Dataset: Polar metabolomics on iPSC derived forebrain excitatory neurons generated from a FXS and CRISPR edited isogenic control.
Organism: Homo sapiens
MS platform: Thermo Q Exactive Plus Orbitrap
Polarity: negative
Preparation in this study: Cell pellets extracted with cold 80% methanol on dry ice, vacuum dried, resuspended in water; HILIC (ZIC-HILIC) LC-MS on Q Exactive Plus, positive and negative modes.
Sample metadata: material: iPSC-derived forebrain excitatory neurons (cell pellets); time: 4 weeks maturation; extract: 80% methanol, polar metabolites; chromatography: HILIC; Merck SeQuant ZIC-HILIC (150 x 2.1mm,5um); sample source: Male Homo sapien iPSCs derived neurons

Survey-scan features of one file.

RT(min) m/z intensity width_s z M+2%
8.04 135.030 1.0e5 7 - -
8.04 134.071 9.5e4 19 - -
8.04 147.030 9.4e4 9 - -
8.04 96.055 9.4e4 20 - -
8.04 119.060 9.3e4 33 - -
8.04 111.055 9.3e4 36 - -
8.04 159.030 9.2e4 33 - -
8.04 96.008 9.0e4 67 - -
8.04 165.077 8.8e4 13 - -
8.04 211.073 8.7e4 7 - -
8.04 164.082 7.8e4 9 - -
8.04 76.003 7.7e4 14 - -
8.04 203.057 7.2e4 22 - -
8.04 191.093 7.1e4 56 - -
8.04 115.029 6.9e4 7 - -
8.04 172.070 6.6e4 6 - -
8.04 182.046 6.6e4 7 - -
8.04 104.024 6.2e4 16 - -
8.04 199.073 5.8e4 32 - -
8.04 177.041 5.8e4 25 - -
8.04 98.035 5.8e4 26 - -
8.04 115.014 5.7e4 6 - -
8.04 149.054 5.5e4 6 - -
8.04 149.035 5.2e4 6 - -
8.04 144.019 5.1e4 6 - -
8.04 180.077 5.0e4 7 - -
8.04 251.918 5.0e4 9 - -
8.04 190.062 5.0e4 9 - -
8.04 394.114 4.9e4 6 1 -
8.04 197.082 4.8e4 14 - -
8.04 253.915 4.5e4 9 - -
8.04 187.073 4.2e4 6 - -
8.04 158.054 4.2e4 6 - -
8.04 141.066 4.0e4 6 - -
8.04 108.032 4.0e4 6 - -
8.04 212.058 3.9e4 6 - -
8.04 100.003 3.9e4 13 - -
8.04 164.065 3.8e4 6 - -
8.04 122.071 3.7e4 6 - -
8.04 293.029 3.3e4 10 - -
